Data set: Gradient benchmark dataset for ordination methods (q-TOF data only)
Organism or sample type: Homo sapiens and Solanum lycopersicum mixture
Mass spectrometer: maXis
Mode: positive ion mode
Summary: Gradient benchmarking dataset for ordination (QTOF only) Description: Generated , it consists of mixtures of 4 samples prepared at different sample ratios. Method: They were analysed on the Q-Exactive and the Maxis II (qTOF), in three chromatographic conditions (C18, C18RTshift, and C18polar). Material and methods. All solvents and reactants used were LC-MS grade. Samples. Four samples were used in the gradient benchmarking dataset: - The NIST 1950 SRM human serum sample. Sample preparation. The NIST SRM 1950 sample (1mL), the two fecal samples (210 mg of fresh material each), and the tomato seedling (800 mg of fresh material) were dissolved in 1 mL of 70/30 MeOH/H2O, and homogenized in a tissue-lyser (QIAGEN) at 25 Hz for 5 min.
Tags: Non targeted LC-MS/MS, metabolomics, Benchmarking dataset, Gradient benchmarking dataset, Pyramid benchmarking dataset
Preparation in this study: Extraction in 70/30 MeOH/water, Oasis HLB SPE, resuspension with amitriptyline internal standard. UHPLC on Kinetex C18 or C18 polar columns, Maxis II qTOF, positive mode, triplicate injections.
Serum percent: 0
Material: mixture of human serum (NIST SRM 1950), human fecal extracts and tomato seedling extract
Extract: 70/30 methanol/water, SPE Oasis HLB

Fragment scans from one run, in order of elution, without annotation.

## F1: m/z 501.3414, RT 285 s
499.334|100 / 499.288|40 / 382.234|43 / 351.246|59 / 351.215|43 / 337.258|57 / 301.260|47 / 255.205|43 / 205.144|56 / 179.148|43 / 176.105|39 / 168.100|41 / 123.077|45 / 113.061|43

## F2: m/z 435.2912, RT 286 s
431.243|9 / 376.257|11 / 375.250|26 / 358.240|12 / 357.239|63 / 334.246|19 / 333.239|100 / 321.167|8 / 318.276|9 / 309.170|15 / 295.151|36 / 235.133|9 / 187.142|10 / 149.132|7

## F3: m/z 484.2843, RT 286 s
381.325|9 / 312.256|14 / 300.257|34 / 299.258|100 / 299.220|11 / 243.242|7 / 203.176|6 / 189.133|7 / 173.017|6 / 155.007|13 / 149.094|22 / 119.086|10 / 106.049|7 / 97.095|6

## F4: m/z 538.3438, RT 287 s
467.278|10 / 449.255|6 / 431.240|8 / 427.235|8 / 417.302|13 / 399.284|13 / 371.293|20 / 357.277|11 / 357.229|6 / 203.109|11 / 166.095|11 / 165.091|100 / 165.063|6 / 121.101|6

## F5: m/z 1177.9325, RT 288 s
786.593|5 / 785.590|11 / 767.582|2 / 376.293|4 / 375.289|16 / 359.285|3 / 358.282|25 / 357.279|100 / 339.268|6

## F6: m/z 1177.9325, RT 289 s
786.589|4 / 785.584|8 / 376.292|4 / 375.288|15 / 359.285|3 / 358.281|25 / 357.278|100 / 339.267|6

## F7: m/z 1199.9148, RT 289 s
808.573|5 / 807.567|10 / 434.295|3 / 433.290|13 / 417.286|3 / 416.284|23 / 415.280|100

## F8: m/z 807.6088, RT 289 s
434.295|3 / 433.291|11 / 417.288|3 / 416.285|25 / 415.280|100 / 357.278|6

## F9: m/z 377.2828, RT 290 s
357.279|100 / 261.182|43 / 215.179|76 / 201.163|51 / 161.133|82 / 149.132|52 / 147.116|83 / 135.116|70 / 133.101|58 / 121.099|51 / 119.085|64 / 109.100|50 / 107.085|64 / 105.069|44

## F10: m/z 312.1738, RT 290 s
228.070|5 / 227.069|40 / 200.080|5 / 199.074|32 / 198.065|4 / 197.058|28 / 170.069|13 / 169.064|100 / 161.060|5 / 142.074|12 / 141.069|86 / 131.048|19 / 112.075|5 / 103.053|7

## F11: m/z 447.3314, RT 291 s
430.302|22 / 429.298|76 / 411.288|67 / 333.242|25 / 316.235|25 / 315.232|100 / 297.219|49 / 279.210|30 / 187.148|41 / 185.131|20 / 173.132|40 / 159.116|30 / 145.100|25 / 133.100|28

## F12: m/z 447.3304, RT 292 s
430.303|21 / 429.299|64 / 412.290|20 / 411.288|67 / 333.242|20 / 316.235|25 / 315.232|100 / 297.220|49 / 279.211|22 / 215.141|20 / 187.148|47 / 173.132|37 / 145.100|23 / 133.100|29

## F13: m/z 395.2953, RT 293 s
393.266|100 / 379.316|58 / 373.230|99 / 329.198|47 / 267.154|41 / 257.055|48 / 184.075|54 / 161.091|48 / 159.115|42 / 149.126|46 / 133.098|50 / 107.083|41 / 95.084|62 / 85.028|40

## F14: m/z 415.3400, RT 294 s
398.313|35 / 397.308|100 / 289.217|17 / 255.212|26 / 254.200|19 / 227.179|28 / 213.164|35 / 199.147|20 / 185.132|16 / 173.131|29 / 171.117|14 / 159.117|29 / 147.115|18 / 145.101|32

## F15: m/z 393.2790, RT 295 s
391.242|55 / 373.228|100 / 355.208|35 / 290.118|56 / 283.282|40 / 282.285|36 / 277.127|45 / 267.159|82 / 151.072|36 / 132.061|45 / 116.072|35 / 109.104|37 / 103.039|34 / 87.054|45

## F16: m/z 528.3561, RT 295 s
493.315|18 / 492.311|50 / 339.267|41 / 321.258|17 / 236.092|100 / 218.084|24 / 215.179|33 / 201.164|47 / 177.124|26 / 175.147|35 / 161.131|19 / 149.132|20 / 147.118|17 / 136.039|18

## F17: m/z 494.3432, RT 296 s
476.305|4 / 337.288|3 / 336.290|15 / 290.287|6 / 203.105|3 / 195.002|3 / 185.076|4 / 184.073|100 / 165.092|5 / 141.067|9 / 135.115|3 / 124.998|7 / 104.104|13 / 86.097|3

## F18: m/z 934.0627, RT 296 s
826.402|14 / 737.355|13 / 598.304|12 / 597.309|28 / 485.227|18 / 484.223|47 / 456.228|13 / 372.141|12 / 371.138|65 / 343.141|15 / 274.088|14 / 187.108|100 / 183.148|15 / 171.112|18

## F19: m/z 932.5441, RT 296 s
597.308|44 / 499.295|11 / 485.227|17 / 484.220|82 / 456.225|17 / 435.270|10 / 371.140|57 / 359.230|15 / 343.142|17 / 274.087|17 / 203.141|12 / 187.107|100 / 171.113|19 / 143.119|16

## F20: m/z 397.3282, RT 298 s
289.216|46 / 227.179|55 / 213.164|79 / 199.146|69 / 161.134|42 / 159.116|100 / 147.115|79 / 145.104|79 / 133.099|62 / 131.085|43 / 121.099|42 / 119.086|72 / 109.100|47 / 107.084|53

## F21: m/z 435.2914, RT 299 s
398.312|31 / 397.311|100 / 375.248|41 / 357.240|39 / 334.242|25 / 333.239|83 / 295.150|26 / 255.210|25 / 213.163|29 / 171.116|25 / 161.132|27 / 159.115|28 / 145.102|31 / 119.088|22

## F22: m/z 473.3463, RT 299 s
397.309|19 / 299.255|100 / 219.138|20 / 215.180|17 / 203.180|19 / 201.164|31 / 196.058|71 / 191.180|39 / 189.160|28 / 187.147|44 / 178.049|53 / 161.128|22 / 147.114|20 / 145.103|17

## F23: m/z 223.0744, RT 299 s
210.008|32 / 209.012|68 / 207.034|24 / 196.971|39 / 192.002|49 / 190.998|100 / 171.016|40 / 169.034|31 / 155.973|24 / 154.963|23 / 150.027|24

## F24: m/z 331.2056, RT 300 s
286.187|16 / 285.184|60 / 267.174|37 / 243.138|39 / 229.121|20 / 225.127|41 / 217.119|17 / 216.110|23 / 215.106|100 / 205.121|15 / 203.106|10 / 197.095|31 / 191.107|26 / 173.058|19

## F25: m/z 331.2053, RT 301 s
286.188|9 / 285.184|45 / 267.174|36 / 243.138|24 / 229.123|18 / 225.128|29 / 217.120|10 / 216.110|16 / 215.107|100 / 205.122|11 / 203.106|12 / 197.096|25 / 191.106|27 / 173.059|21

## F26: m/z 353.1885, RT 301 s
308.171|17 / 307.167|100 / 261.220|20 / 161.132|6 / 145.101|7 / 135.115|23 / 121.100|27 / 119.087|10 / 117.068|8 / 109.101|14 / 107.085|19 / 105.070|14 / 95.085|18 / 93.067|7

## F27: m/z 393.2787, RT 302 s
377.165|4 / 372.182|4 / 371.181|8 / 354.174|17 / 353.173|100 / 331.190|4 / 308.171|12 / 307.167|45 / 286.186|7 / 285.184|15 / 267.174|10 / 243.140|7 / 225.124|5 / 215.105|6

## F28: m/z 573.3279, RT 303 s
335.074|2 / 314.277|21 / 313.273|100 / 261.038|4 / 239.236|4 / 173.020|4 / 155.010|14 / 98.983|3

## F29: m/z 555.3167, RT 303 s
401.292|3 / 393.241|3 / 317.063|5 / 314.277|7 / 313.273|35 / 243.028|4 / 239.237|11 / 155.010|100 / 123.115|3 / 109.101|3 / 98.982|18 / 95.083|4

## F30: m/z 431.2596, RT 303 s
429.298|18 / 353.207|19 / 330.213|25 / 329.207|100 / 273.225|19 / 271.206|22 / 195.143|21 / 161.132|22 / 161.096|21 / 159.116|20 / 143.086|21 / 131.087|17 / 117.067|20 / 93.068|20

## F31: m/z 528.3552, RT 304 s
493.314|34 / 492.310|100 / 340.271|14 / 339.268|54 / 321.258|26 / 236.092|36 / 229.159|16 / 218.081|12 / 215.179|23 / 211.148|12 / 201.163|13 / 161.132|12 / 149.132|11 / 135.116|11

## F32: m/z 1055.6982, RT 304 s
530.338|2 / 529.334|11 / 528.330|31 / 512.328|2 / 511.324|12 / 510.320|36 / 494.317|5 / 493.314|33 / 492.310|100 / 340.269|3 / 339.268|8 / 321.258|2

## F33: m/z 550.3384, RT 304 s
548.264|17 / 533.306|34 / 532.303|100 / 515.305|3 / 514.292|5 / 493.314|6 / 492.307|7 / 339.271|7 / 236.091|5 / 229.159|3 / 218.081|3 / 215.177|6 / 176.034|4 / 135.117|5

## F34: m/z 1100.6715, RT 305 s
573.297|6 / 572.299|11 / 555.294|15 / 528.332|9 / 511.323|7 / 510.319|18 / 494.320|9 / 493.313|36 / 492.310|100 / 393.240|6 / 339.268|10 / 335.073|5 / 314.278|14 / 313.273|75

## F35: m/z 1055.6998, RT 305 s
529.334|7 / 528.330|24 / 512.328|2 / 511.323|9 / 510.320|31 / 494.316|6 / 493.313|31 / 492.309|100 / 340.271|2 / 339.268|9

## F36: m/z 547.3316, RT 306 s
533.305|19 / 532.303|100 / 530.260|11 / 522.296|15 / 514.292|10 / 493.311|19 / 492.308|44 / 339.271|16 / 236.096|19 / 201.164|11 / 177.126|12 / 154.050|10 / 149.133|11 / 109.100|13

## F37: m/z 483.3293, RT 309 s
381.325|11 / 339.276|12 / 334.244|10 / 333.238|100 / 233.148|16 / 191.177|14 / 187.150|18 / 184.075|29 / 165.091|24 / 151.076|14 / 147.111|11 / 135.119|13 / 121.100|11 / 119.083|13

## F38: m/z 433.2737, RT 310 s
431.239|100 / 375.246|14 / 373.232|30 / 332.222|27 / 331.224|63 / 330.206|21 / 329.213|26 / 263.065|13 / 255.216|14 / 213.157|14 / 161.133|12 / 147.079|12 / 135.120|21 / 84.081|18

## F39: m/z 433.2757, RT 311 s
431.239|100 / 373.231|12 / 371.214|14 / 349.202|10 / 331.224|16 / 329.213|45 / 313.192|10 / 255.208|17 / 253.190|11 / 151.038|10 / 148.097|10 / 131.085|11 / 130.086|11 / 85.027|13

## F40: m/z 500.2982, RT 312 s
498.365|21 / 497.353|41 / 497.312|21 / 473.187|20 / 458.240|17 / 457.231|100 / 439.203|17 / 337.273|91 / 314.282|19 / 313.275|31 / 213.163|19 / 195.004|18 / 159.113|21 / 148.120|17

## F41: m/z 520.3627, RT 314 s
502.328|3 / 337.274|3 / 258.110|2 / 185.076|6 / 184.073|100 / 124.999|5 / 104.106|15

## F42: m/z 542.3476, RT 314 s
502.333|3 / 485.253|4 / 484.251|28 / 483.248|100 / 473.197|2 / 439.223|3 / 338.279|4 / 337.273|10 / 337.202|2 / 184.073|2 / 146.982|19 / 104.106|28

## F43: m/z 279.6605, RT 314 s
228.977|16 / 216.978|60 / 210.968|8 / 198.969|14 / 190.963|42 / 184.073|100 / 172.953|15 / 154.942|10 / 149.013|19 / 136.931|14 / 131.001|11 / 124.998|19 / 112.990|14 / 104.106|32

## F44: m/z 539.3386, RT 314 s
503.331|3 / 502.328|9 / 484.249|5 / 483.247|100 / 473.198|8 / 439.226|3 / 337.273|18 / 337.205|7 / 240.099|3 / 216.976|4 / 184.072|6 / 146.982|16 / 104.106|38 / 86.097|3

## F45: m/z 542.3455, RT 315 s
502.326|2 / 485.254|3 / 484.252|26 / 483.248|100 / 473.198|3 / 439.218|3 / 338.276|4 / 337.274|14 / 337.209|2 / 184.073|3 / 146.982|23 / 104.106|32

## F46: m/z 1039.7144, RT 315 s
542.321|4 / 522.344|4 / 521.342|26 / 520.338|100 / 503.330|2 / 502.329|7 / 184.072|26 / 104.106|14

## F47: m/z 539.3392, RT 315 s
502.327|7 / 484.251|6 / 483.248|100 / 473.196|7 / 439.221|3 / 337.273|20 / 337.206|6 / 240.097|4 / 216.979|3 / 184.074|9 / 146.980|23 / 104.106|52 / 86.096|4

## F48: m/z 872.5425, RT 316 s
544.324|6 / 543.322|37 / 542.320|100 / 520.342|8 / 502.357|5 / 501.355|5 / 485.252|7 / 484.251|35 / 484.195|5 / 483.246|95 / 473.191|5 / 439.268|4 / 399.279|5 / 104.106|37

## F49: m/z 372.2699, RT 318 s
250.211|10 / 175.072|19 / 163.076|17 / 157.063|20 / 149.058|28 / 137.024|33 / 133.065|8 / 131.049|31 / 124.048|11 / 123.043|100 / 107.048|9 / 103.055|18 / 95.082|10 / 85.029|25

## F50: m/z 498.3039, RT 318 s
393.242|2 / 379.311|2 / 337.269|3 / 326.269|14 / 315.285|4 / 314.277|21 / 313.275|100 / 239.234|6 / 173.020|9 / 165.090|3 / 155.011|15 / 144.081|23 / 98.982|6 / 95.085|2

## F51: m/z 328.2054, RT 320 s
311.176|5 / 169.099|4 / 167.129|4 / 162.063|7 / 161.059|29 / 160.100|3 / 155.090|3 / 155.063|4 / 152.109|10 / 135.040|7 / 132.052|13 / 131.049|100 / 103.053|56 / 97.066|4

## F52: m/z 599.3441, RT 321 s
476.321|3 / 340.293|27 / 339.290|100 / 335.071|4 / 288.166|3 / 265.252|8 / 261.037|4 / 173.020|5 / 163.146|3 / 155.010|19 / 135.114|5 / 121.100|3 / 98.986|4 / 95.084|4

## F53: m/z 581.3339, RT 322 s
340.294|9 / 339.291|39 / 317.066|12 / 265.256|19 / 247.245|11 / 243.024|9 / 217.127|6 / 165.159|6 / 156.012|7 / 155.011|100 / 135.118|9 / 109.103|8 / 107.080|6 / 98.984|17

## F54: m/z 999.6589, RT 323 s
481.296|49 / 455.315|33 / 453.297|36 / 439.319|29 / 438.309|23 / 437.304|100 / 435.289|35 / 391.300|36 / 235.133|70 / 203.178|43 / 201.163|43 / 191.178|43 / 189.164|29 / 187.148|46

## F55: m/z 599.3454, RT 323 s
341.297|2 / 340.294|25 / 339.289|100 / 335.074|3 / 265.253|7 / 261.037|5 / 247.245|2 / 173.021|4 / 155.011|13 / 135.117|3 / 121.100|3 / 98.983|6

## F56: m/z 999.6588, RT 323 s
481.294|34 / 455.316|28 / 453.300|22 / 438.306|22 / 437.305|100 / 435.289|23 / 419.293|19 / 409.309|21 / 391.299|43 / 235.133|61 / 203.179|25 / 201.165|42 / 191.179|25 / 187.148|41

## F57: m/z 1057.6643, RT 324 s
982.097|29 / 691.210|28 / 541.305|49 / 500.327|28 / 455.317|42 / 424.295|30 / 423.284|46 / 339.293|81 / 203.186|32 / 187.146|31 / 187.110|30 / 161.133|28 / 155.072|100 / 147.118|44

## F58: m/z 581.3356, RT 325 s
549.297|7 / 340.293|11 / 339.288|37 / 331.216|7 / 265.256|11 / 247.243|11 / 184.078|15 / 179.013|7 / 165.091|9 / 155.010|100 / 146.053|7 / 135.119|11 / 121.102|9 / 98.985|23

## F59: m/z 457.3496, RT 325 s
313.274|18 / 203.178|49 / 191.143|55 / 189.162|44 / 187.146|34 / 175.148|27 / 173.134|21 / 165.092|20 / 161.129|19 / 155.011|100 / 149.094|49 / 147.116|19 / 107.084|19 / 98.984|34

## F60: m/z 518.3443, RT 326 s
515.373|4 / 502.326|5 / 459.246|10 / 337.275|3 / 313.270|14 / 240.107|3 / 184.072|100 / 180.067|4 / 163.153|3 / 162.051|3 / 146.980|13 / 133.101|4 / 105.109|3 / 104.104|13

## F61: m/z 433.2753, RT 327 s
397.310|18 / 374.241|31 / 373.238|100 / 356.223|19 / 355.224|74 / 332.226|33 / 331.225|85 / 255.207|32 / 240.176|17 / 201.168|17 / 165.088|77 / 159.117|31 / 147.116|31 / 125.022|22

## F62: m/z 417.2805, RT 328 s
415.337|15 / 358.242|22 / 357.237|100 / 187.143|15 / 175.110|51 / 165.092|70 / 145.103|32 / 135.080|29 / 134.063|14 / 133.099|16 / 131.085|15 / 119.081|42 / 117.070|19 / 109.101|16

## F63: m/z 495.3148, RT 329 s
435.272|14 / 413.193|3 / 375.244|3 / 325.272|2 / 217.119|2 / 196.058|2 / 185.075|7 / 184.073|100 / 165.092|7 / 163.112|2 / 144.079|4 / 125.000|10 / 107.068|3 / 86.098|3

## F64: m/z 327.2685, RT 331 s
149.133|22 / 135.114|31 / 123.117|28 / 121.099|33 / 119.085|27 / 109.100|41 / 107.085|87 / 105.068|57 / 95.084|100 / 94.071|17 / 93.069|68 / 91.053|61 / 81.070|48 / 79.053|25

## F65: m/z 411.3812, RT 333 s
228.981|18 / 219.137|10 / 203.149|13 / 190.964|19 / 189.127|97 / 175.111|21 / 174.103|12 / 153.007|9 / 150.099|10 / 149.095|100 / 147.112|8 / 133.098|7 / 105.071|11 / 98.978|8

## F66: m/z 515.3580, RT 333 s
513.326|12 / 497.322|11 / 351.241|14 / 323.248|8 / 264.080|7 / 260.102|7 / 185.163|10 / 173.098|7 / 161.127|7 / 144.083|8 / 138.044|9 / 137.045|100 / 104.109|8 / 86.032|6

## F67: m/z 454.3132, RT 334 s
315.279|2 / 314.277|20 / 313.273|100 / 283.282|3 / 282.279|19 / 239.237|4 / 155.010|4 / 98.983|2

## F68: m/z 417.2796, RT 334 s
339.230|19 / 324.149|19 / 316.235|21 / 315.227|100 / 296.157|16 / 271.979|11 / 255.213|14 / 245.963|11 / 213.955|22 / 125.021|13 / 113.058|11 / 107.086|12 / 95.086|21 / 95.051|11

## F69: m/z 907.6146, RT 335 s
456.298|3 / 455.298|14 / 454.293|54 / 437.285|5 / 436.282|24 / 417.261|3 / 394.241|2 / 393.239|11 / 315.286|2 / 314.279|15 / 313.274|100 / 282.279|8 / 216.065|5 / 208.060|6

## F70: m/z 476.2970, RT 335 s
434.239|9 / 433.234|47 / 415.218|9 / 353.262|10 / 314.274|12 / 313.273|35 / 196.059|9 / 195.006|11 / 178.046|6 / 176.990|5 / 166.089|6 / 165.091|100 / 164.085|8 / 133.100|5

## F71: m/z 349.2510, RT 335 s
325.166|24 / 308.165|41 / 307.159|64 / 306.189|23 / 283.156|37 / 266.148|30 / 265.150|28 / 161.130|21 / 153.006|41 / 134.997|54 / 116.986|100 / 102.969|22 / 98.975|60 / 81.073|24

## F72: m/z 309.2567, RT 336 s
135.116|15 / 133.100|9 / 121.100|22 / 119.085|16 / 110.105|9 / 109.101|38 / 107.084|54 / 105.069|31 / 96.088|9 / 95.085|100 / 93.069|56 / 91.053|56 / 81.069|16 / 79.054|15

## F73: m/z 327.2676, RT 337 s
285.174|12 / 267.164|21 / 135.116|27 / 121.100|31 / 119.084|19 / 109.100|49 / 107.085|64 / 105.070|42 / 96.088|14 / 95.085|100 / 93.069|60 / 91.054|58 / 81.069|24 / 79.054|16

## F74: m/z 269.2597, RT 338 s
198.969|20 / 190.961|33 / 184.071|32 / 149.133|17 / 135.116|28 / 121.099|63 / 109.100|35 / 107.085|46 / 104.105|39 / 95.084|100 / 93.070|60 / 91.055|26 / 81.068|17 / 79.053|25

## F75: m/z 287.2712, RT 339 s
228.974|16 / 216.979|28 / 198.963|21 / 184.073|87 / 172.951|20 / 149.134|29 / 135.116|31 / 121.099|56 / 109.101|49 / 107.086|36 / 104.105|18 / 95.085|100 / 93.068|53 / 81.071|18

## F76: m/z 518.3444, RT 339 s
478.331|3 / 461.256|3 / 460.252|23 / 459.249|100 / 415.222|3 / 314.276|6 / 313.274|28 / 216.980|2 / 184.072|6 / 146.982|20 / 104.106|38 / 86.095|4

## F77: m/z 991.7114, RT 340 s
518.321|5 / 498.346|4 / 497.343|25 / 496.339|100 / 478.330|7 / 184.073|27 / 104.106|12

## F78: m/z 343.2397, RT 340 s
298.307|70 / 251.077|33 / 225.163|27 / 223.080|47 / 195.077|40 / 185.135|31 / 184.071|100 / 167.087|54 / 145.104|27 / 141.069|36 / 104.107|40 / 95.085|72

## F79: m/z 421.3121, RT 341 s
419.275|100 / 403.369|65 / 401.351|29 / 384.327|32 / 330.281|30 / 205.124|27 / 191.107|28 / 166.092|19 / 165.091|83 / 152.082|30 / 151.076|32 / 146.079|59 / 128.071|51 / 84.081|24

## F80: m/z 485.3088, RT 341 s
314.279|20 / 313.274|100 / 257.248|3 / 239.238|4 / 173.021|6 / 155.010|12 / 98.984|7

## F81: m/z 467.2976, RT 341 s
411.361|7 / 314.280|5 / 313.273|27 / 203.145|19 / 190.131|20 / 189.127|100 / 187.146|8 / 175.111|25 / 174.103|7 / 155.011|22 / 150.099|12 / 149.096|87 / 123.117|6 / 98.983|7

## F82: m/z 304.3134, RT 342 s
246.990|8 / 229.200|2 / 228.983|4 / 213.240|16 / 212.236|100 / 190.962|13 / 172.954|6 / 147.116|3 / 121.100|3 / 107.086|3 / 105.071|6 / 95.085|4 / 92.057|4 / 91.053|64

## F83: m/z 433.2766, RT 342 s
373.232|82 / 356.230|24 / 355.224|82 / 331.223|100 / 280.260|18 / 177.095|24 / 175.107|28 / 163.149|22 / 158.081|25 / 149.094|60 / 145.062|44 / 123.115|24 / 121.103|18 / 106.047|34

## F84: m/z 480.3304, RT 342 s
340.295|27 / 339.288|99 / 308.287|9 / 265.255|5 / 248.244|7 / 214.119|6 / 205.125|7 / 166.093|16 / 165.089|100 / 149.095|7 / 137.136|6 / 111.114|6 / 109.099|6 / 107.086|11

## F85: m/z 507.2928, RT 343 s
491.313|6 / 489.246|7 / 433.258|7 / 415.218|12 / 314.282|8 / 313.272|77 / 269.041|21 / 239.234|8 / 196.003|14 / 195.002|100 / 184.072|13 / 176.990|51 / 135.113|6 / 104.104|7

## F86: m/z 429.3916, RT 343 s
427.283|11 / 427.246|8 / 280.266|10 / 203.141|9 / 190.127|8 / 189.127|63 / 185.132|12 / 177.090|8 / 175.110|14 / 150.099|14 / 149.096|100 / 145.063|23 / 109.103|8 / 106.048|10

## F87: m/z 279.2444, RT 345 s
149.095|10 / 135.116|17 / 131.085|20 / 123.118|17 / 121.101|16 / 119.084|14 / 109.100|41 / 107.085|21 / 105.068|12 / 95.085|100 / 93.070|25 / 91.052|12 / 81.069|28 / 79.053|16

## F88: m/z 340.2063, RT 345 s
217.165|5 / 179.129|28 / 178.119|10 / 177.126|5 / 164.106|20 / 161.061|27 / 147.111|6 / 138.088|16 / 131.048|100 / 121.099|6 / 119.086|10 / 113.080|7 / 112.075|40 / 103.052|32

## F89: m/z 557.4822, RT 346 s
539.441|58 / 521.435|100 / 317.251|45 / 303.231|40 / 279.231|39 / 201.163|47 / 187.147|49 / 175.147|91 / 173.132|37 / 161.132|69 / 147.116|48 / 145.100|38 / 119.086|57 / 105.069|46

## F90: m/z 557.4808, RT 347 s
539.446|87 / 521.435|70 / 317.250|67 / 303.233|95 / 279.233|58 / 189.161|71 / 175.147|99 / 173.130|84 / 161.133|81 / 157.100|53 / 145.101|61 / 133.101|67 / 119.084|100 / 105.068|71

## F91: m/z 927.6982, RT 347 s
632.426|4 / 631.421|9 / 614.408|5 / 613.414|13 / 596.405|10 / 595.403|29 / 372.213|5 / 371.211|20 / 355.210|3 / 354.202|17 / 353.200|100 / 336.193|13 / 335.189|92 / 317.178|12
